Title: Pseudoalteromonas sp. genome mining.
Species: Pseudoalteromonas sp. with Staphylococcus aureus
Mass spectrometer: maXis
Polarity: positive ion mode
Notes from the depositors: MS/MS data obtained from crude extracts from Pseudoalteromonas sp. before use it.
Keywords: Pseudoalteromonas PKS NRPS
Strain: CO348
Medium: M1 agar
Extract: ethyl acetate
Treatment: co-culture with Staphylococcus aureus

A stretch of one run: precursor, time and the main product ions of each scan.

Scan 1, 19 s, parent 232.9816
s > 50 %:
166.9451
m 10–50 %:
130.9240,132.9399,148.9324,149.9038,167.9168,168.9232,176.9338,180.9245,184.9537,185.9258,186.9368,194.9389,202.9652,203.9357,204.9473,212.9500
w ≤ 10 %:
113.0428,133.9385,134.9126,146.9509,156.9321,158.9347,164.9592,167.9439,174.9057,181.9252,185.9603,188.9340,193.9097,195.9104,196.9126,198.9568,201.9224,203.9617,205.9396

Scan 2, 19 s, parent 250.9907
s > 50 %:
194.9380,212.9515
m 10–50 %:
123.1391,132.9411,158.9284,166.9429,168.9290,176.9272,180.9272,184.9613,192.9484,193.9131,195.9384,204.9366,214.9250
w ≤ 10 %:
97.9910,99.0427,131.0782,132.8996,162.9075,167.9154,168.0143,168.9598,181.9270,196.9379,201.9341,202.9576,203.9364,207.0935,208.9239,209.9264,210.9520,211.9621,213.9525,224.9841,226.9835

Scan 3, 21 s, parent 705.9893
s > 50 %:
644.0136
m 10–50 %:
622.0234,645.0179
w ≤ 10 %:
111.1168,165.0905,368.1314,384.0196,470.3347,505.8295,532.7182,558.1904,582.0255,602.0156,608.9150,623.0355,645.9979,685.9706

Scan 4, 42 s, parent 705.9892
s > 50 %:
644.0107
m 10–50 %:
602.0135,622.0295,645.0137
w ≤ 10 %:
171.0251,299.0846,400.7660,489.0173,497.9784,553.2733,580.2796,582.0254,606.3044,619.1135,620.6956,623.0428,646.0204,669.6499

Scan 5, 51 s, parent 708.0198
s > 50 %:
602.0209
m 10–50 %:
540.0060,582.0156,622.0227,690.0082,705.9805,708.0175
w ≤ 10 %:
307.3698,395.9758,403.3383,440.2964,459.4799,479.0061,481.8945,517.9799,522.0572,535.9476,576.2366,581.9532,584.0037,603.0063,614.2151,619.4918,623.0457,643.9924,645.0153,657.9854,665.9040,667.9977,669.9887,685.9860,686.9828,687.8218,688.0217,691.0084,692.0065

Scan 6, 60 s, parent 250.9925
s > 50 %:
194.9405,212.9502
m 10–50 %:
132.9408,158.9322,166.9444,176.9294,184.9568,195.9372,203.9380,204.9393,210.9514
w ≤ 10 %:
114.9453,117.9088,147.0739,150.9510,152.9279,164.9468,167.9417,173.1052,180.9213,182.9574,185.9591,196.9916,202.8983,202.9731,208.9202,220.9221,230.9949,235.0786,235.9705,249.1541

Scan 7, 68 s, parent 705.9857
s > 50 %:
644.0086
m 10–50 %:
602.0273,622.0296,645.0236
w ≤ 10 %:
364.9469,466.8365,516.9454,550.1118,565.8131,586.6516,599.9636,623.0339,646.0059,668.9994,677.6419,690.0362

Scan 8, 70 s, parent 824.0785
s > 50 %:
644.0091
m 10–50 %:
203.0517,645.0103
w ≤ 10 %:
201.0370,204.0557,205.0779,235.1084,307.2488,329.9291,354.9191,371.0021,422.8786,467.8658,510.5547,539.3112,542.8901,545.2415,576.9008,622.0141,628.7752,657.7479,660.9841,703.7478

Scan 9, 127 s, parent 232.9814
s > 50 %:
166.9447
m 10–50 %:
130.9229,132.9388,148.9377,158.9283,167.9174,168.9221,176.9348,177.9136,180.9234,183.9057,184.9543,185.9297,186.9324,192.9550,194.9393,203.9370,204.9509,212.9515
w ≤ 10 %:
116.0111,121.0621,125.0998,129.9590,133.0993,133.9382,148.9685,149.9005,150.9192,178.9194,179.0952,186.9633,201.8668,202.9673,208.9140,209.9170,210.9697

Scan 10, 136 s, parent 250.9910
s > 50 %:
194.9399,212.9507
m 10–50 %:
166.9457,176.9299,195.9449,196.9334,202.9595,203.9328,204.9328,213.9494
w ≤ 10 %:
128.9507,130.9252,133.9416,145.0125,148.9401,155.1168,163.0220,167.9158,167.9400,167.9829,184.9608,186.9281,188.9712,190.1034,192.9435,204.7980,205.9204,208.9214,214.9256,217.9490,220.9140,227.0210,232.8985,234.9457,249.1132,249.1348

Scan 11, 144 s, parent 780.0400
s > 50 %:
159.0068
m 10–50 %:
161.0063,644.0092
w ≤ 10 %:
95.0072,160.0113,330.7258,358.9098,370.8424,371.9156,420.9592,452.9131,455.8872,499.8638,503.7427,528.8123,543.7294,546.3072,631.2874,650.1360,691.7368,717.9797,721.9586

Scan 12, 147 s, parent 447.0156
s > 50 %:
174.9722,192.9827,310.9949
m 10–50 %:
210.9918,246.9918,265.0050
w ≤ 10 %:
113.0621,151.9043,157.0135,167.0286,167.0873,175.9819,176.9726,177.9603,193.9841,194.9838,198.9659,211.9973,212.9899,225.9573,239.0595,248.0000,251.1044,256.9717,261.9590,266.0099,288.8745,301.0031,308.1760,310.1664,311.9970,323.3417,329.0021,336.9097,386.9051,404.0530

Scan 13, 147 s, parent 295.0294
s > 50 %:
159.0105
m 10–50 %:
95.0073,160.0002,160.9976
w ≤ 10 %:
95.0471,110.9670,156.0918,167.0193,183.9120,185.0138,194.9713,200.8801,206.9271,211.0067,218.9535,220.9951,222.9529,230.1677,232.9585,238.9098,240.9647,242.9482,244.9944,259.9558,262.9081,263.9081

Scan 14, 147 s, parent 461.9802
s > 50 %:
216.9803,261.9597,262.9678
m 10–50 %:
189.9386,190.9448,198.9676,214.9834,279.9674,325.9550,328.9596
w ≤ 10 %:
100.9686,102.9513,107.9684,118.9312,159.9250,170.9676,172.9319,187.9350,197.9561,207.9391,207.9602,212.9534,218.9784,226.9678,232.9846,234.9881,253.9315,256.9451,263.9615,264.9798,280.9798,281.9762,282.9746,322.9038,323.1843,326.9682

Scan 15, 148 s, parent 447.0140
s > 50 %:
174.9739,192.9816,210.9947
m 10–50 %:
246.9996,265.0016,310.9972
w ≤ 10 %:
128.9829,137.9272,149.0083,174.9258,175.9728,192.1766,193.0292,194.9756,209.9810,211.9926,224.9485,246.9535,247.9896,250.9674,260.0790,265.0327,266.0043,274.9262,309.1493,311.9711,312.9862,319.0009,372.9408,386.9254,391.1557,420.9766

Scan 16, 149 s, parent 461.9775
s > 50 %:
198.9692,261.9601,262.9656
m 10–50 %:
169.9255,188.9839,189.9360,190.9454,191.1043,192.9459,199.9685,207.9451,216.9739,218.9766,225.9616,259.9610,264.9604,279.9727,325.9602,326.9704
w ≤ 10 %:
162.9660,170.0018,186.9299,194.9453,197.9781,204.9396,206.9661,207.0222,217.9914,227.9645,239.9605,253.9241,260.9690,319.9081,333.8641,387.1641,397.8216

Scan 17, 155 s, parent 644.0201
s > 50 %:
644.0125
w ≤ 10 %:
246.0869,301.8265,322.9207,359.8061,400.8585,410.8180,435.8200,450.9633,464.2426,479.7095,489.1981,530.0707,536.7844,546.8287,594.7574

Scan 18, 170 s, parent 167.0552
s > 50 %:
133.0143,135.0121,151.0198
m 10–50 %:
115.0026,119.9947,132.9568,134.0123,150.0480,152.0210,158.9318

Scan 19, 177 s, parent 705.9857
s > 50 %:
644.0085
m 10–50 %:
622.0363,645.0273,705.9859
w ≤ 10 %:
305.9400,332.8082,391.8974,486.7451,539.7413,555.2762,557.1819,582.0249,584.3290,602.0374,623.0224,625.8050,630.7598,659.9695,685.9488

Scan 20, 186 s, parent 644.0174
s > 50 %:
644.0163
m 10–50 %:
291.3123
w ≤ 10 %:
246.8292,313.8651,330.8107,370.8441,371.8203,454.8337,460.7481,466.3675,499.7522,515.7155,544.6849,584.7244,602.0292

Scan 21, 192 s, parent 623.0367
s > 50 %:
540.0066,623.0330
m 10–50 %:
331.9540,393.9699,413.9761,415.9734,455.9876,475.9950,477.9893,541.0106,558.0159
w ≤ 10 %:
269.9352,274.9328,287.9464,289.9405,290.9283,291.9392,329.9584,333.9492,351.9590,353.9551,373.9680,391.9754,395.9688,457.9821,478.9860,559.0215

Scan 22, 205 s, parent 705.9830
s > 50 %:
644.0136
m 10–50 %:
645.0188,705.9797
w ≤ 10 %:
338.9364,405.9223,430.7928,452.8497,555.4241,560.4078,602.0117,622.0267,642.5639,646.0403,661.0632,671.2049,685.9947,703.9857

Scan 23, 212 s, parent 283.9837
s > 50 %:
252.9251,258.9713
m 10–50 %:
165.9002,184.9537,192.9584,204.9440,205.9437,206.9160,222.9509,224.9359,234.9123,236.9040,240.9662,242.9406,244.9504,250.9422,251.9558,253.9283,260.9511,262.9246,263.9148,266.9059,267.9090,268.9622
w ≤ 10 %:
100.9270,130.9193,148.9323,149.1157,203.9376,210.9699,226.9451,227.8784,239.0219,244.9032,254.9532,270.9528

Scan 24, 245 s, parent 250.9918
s > 50 %:
194.9424
m 10–50 %:
132.9361,148.9316,176.9263,195.9409,202.9738,203.9268,204.9309,208.9154,212.9497
w ≤ 10 %:
108.9157,124.0872,143.0842,149.0288,149.9187,166.9360,169.9265,170.0934,175.1109,177.9139,178.9447,180.9235,183.9145,209.9626,210.0215,213.9650,214.9258,217.9561,218.9719,229.0184,249.1270

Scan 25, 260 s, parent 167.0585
s > 50 %:
133.0112,151.0217
m 10–50 %:
103.0494,107.9278,109.0637,119.9868,120.0844,123.1140,132.0511,132.9589,134.0175,149.0447,150.1013,152.0233
w ≤ 10 %:
100.9274,114.9888,121.0823,124.0437,150.0539

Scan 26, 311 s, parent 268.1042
s > 50 %:
136.0612
m 10–50 %:
176.9807,205.1232
w ≤ 10 %:
97.0656,125.0583,162.9035,166.9375,167.0698,180.9204,191.9343,195.0032,196.8995,204.9936,210.1224,215.1771,223.1216,224.9277,233.9540,238.9208,244.9219

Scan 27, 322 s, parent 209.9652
s > 50 %:
166.9455,184.9542
m 10–50 %:
130.9247,130.9614,130.9876,132.9390,148.9417,148.9691,149.9082,153.0145,158.9273,160.9101,168.9228,180.9244,186.9355,190.9927,202.9663,203.9355
w ≤ 10 %:
113.0983,114.9331,119.9404,126.9647,128.9309,131.0861,131.9618,132.9028,145.9566,154.0737,160.9378,162.9091,165.9687,167.9466,179.9280,182.9230,187.9363,190.9476

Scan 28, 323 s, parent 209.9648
s > 50 %:
166.9448
m 10–50 %:
105.0727,129.9653,130.9229,130.9578,148.9354,156.9347,158.9326,164.9635,167.9122,174.9144,180.9213,184.9579,186.9349,194.9384,202.9653
w ≤ 10 %:
100.9319,105.0329,105.9322,115.9376,117.0660,121.1024,135.0170,137.9529,148.9752,150.0652,160.9146,165.0115,166.9964,167.9451,168.9258,176.9305,178.9245,184.9078,190.9897,204.9424

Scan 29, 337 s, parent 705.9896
s > 50 %:
644.0093
m 10–50 %:
602.0313,622.0431,645.0135,705.9808
w ≤ 10 %:
301.9346,554.2253,565.7136,594.7874,616.8531,623.0306,639.9656,640.6590,646.0350,672.9363,677.9659,685.9786

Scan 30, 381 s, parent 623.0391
s > 50 %:
540.0045
m 10–50 %:
331.9487,351.9576,393.9659,413.9712,415.9674,455.9823,475.9912,477.9863,541.0052,558.0124
w ≤ 10 %:
125.9878,204.9718,269.9355,287.9467,289.9362,290.9243,291.9380,309.9473,311.9421,329.9536,333.9502,353.9557,373.9633,391.9718,395.9606,411.9686,416.9558,457.9783,478.9775,495.9907

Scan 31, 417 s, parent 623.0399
s > 50 %:
540.0048,623.0313
m 10–50 %:
331.9543,393.9687,413.9773,415.9707,455.9863,475.9926,477.9881,541.0134,558.0157
w ≤ 10 %:
267.9416,269.9366,289.9415,290.9281,291.9371,351.9576,353.9572,373.9659,395.9614,457.9813,478.9861,559.0137

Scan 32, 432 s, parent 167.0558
s > 50 %:
151.0216
m 10–50 %:
106.9784,113.0564,133.0130,135.0092,150.0420,152.0257,153.0009,153.0251
w ≤ 10 %:
116.0018,130.9228,136.0612,139.1239,149.0366,164.9854,165.1089

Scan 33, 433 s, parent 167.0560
s > 50 %:
133.0118,151.0212
m 10–50 %:
100.9345,134.0103,149.0461,153.0235,167.0547
w ≤ 10 %:
97.9920,112.1088,115.0008,123.0782,138.0804,139.1253,148.0910,150.0435,152.0264

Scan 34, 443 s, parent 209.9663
s > 50 %:
166.9426,184.9537
m 10–50 %:
130.9255,130.9602,132.9040,132.9386,148.9354,158.9277,160.9126,174.9484,176.9364,180.9243,182.9049,194.9337,202.9699
w ≤ 10 %:
98.9637,105.9351,114.9582,116.9078,123.0302,123.0793,128.9701,131.9957,148.0019,149.9083,150.1056,150.9300,159.9300,164.9445,167.9435,177.9116,177.9397,185.9495,191.9608,199.9651,204.9468

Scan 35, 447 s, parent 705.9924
s > 50 %:
644.0099
m 10–50 %:
602.0250,622.0288,644.9984,705.9911
w ≤ 10 %:
162.0726,217.0923,375.9900,455.9868,458.7530,510.2433,574.5033,623.0432,644.8273

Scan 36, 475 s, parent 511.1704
s > 50 %:
203.0768,267.0739
m 10–50 %:
169.0942,265.9994,267.1211,268.0885,272.9556,298.0179,299.0178
w ≤ 10 %:
113.9760,118.9193,128.0451,144.9403,153.9568,154.1288,176.0529,185.9588,225.9669,227.0010,229.0273,252.0058,269.0730,269.1307,271.0565,301.0044,316.0382,317.0255,320.9567,329.0471,357.0327,380.1214,450.1803,453.1931,460.0099,469.3459,478.7262

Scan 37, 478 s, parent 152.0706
s > 50 %:
107.0483
m 10–50 %:
108.0500,114.9510
w ≤ 10 %:
95.0484,114.9979,119.9922,130.0203,132.9578,133.0723,134.0107,134.0682,134.9837

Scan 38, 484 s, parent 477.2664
s > 50 %:
432.2043,477.2628
m 10–50 %:
191.1041,294.1706,386.1963,414.1944,433.2078
w ≤ 10 %:
110.0467,153.1101,163.0676,163.1094,178.0880,202.9642,209.1227,219.1024,237.1127,248.1574,266.1326,266.1744,276.1633,295.1739,304.9799,312.1768,315.0626,316.0815,328.1859,339.2294,345.2588,346.1811,387.2027,415.1939,418.1909,430.1830,434.2138,459.2658,475.2441

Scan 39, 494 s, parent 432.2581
s > 50 %:
137.0698,182.1282,432.2541
m 10–50 %:
109.0412,136.0627,221.1675,233.0547,238.9919,249.1593,387.1959
w ≤ 10 %:
121.1013,123.0559,125.0693,137.1449,183.1334,197.1321,204.9720,209.1298,212.9615,229.0621,236.9439,241.0762,252.9963,265.0684,265.1487,266.2201,267.2282,271.1601,274.1419,281.1332,294.2126,312.1896,316.0552,345.1282,365.3651,388.0653

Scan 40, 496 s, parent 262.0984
s > 50 %:
262.0964
m 10–50 %:
197.1271,217.0742,219.0892
w ≤ 10 %:
98.0580,99.0570,107.0467,107.0894,113.0691,113.1051,114.9464,119.0340,127.0759,128.9853,130.9764,132.9449,136.0617,141.0975,147.0417,152.1059,155.0793,158.0605,159.0661,159.0905,175.9644,177.1077,179.9425,181.1725,183.9084,184.9128,205.9512,217.8833,218.0785,228.8790,235.0869,245.0732
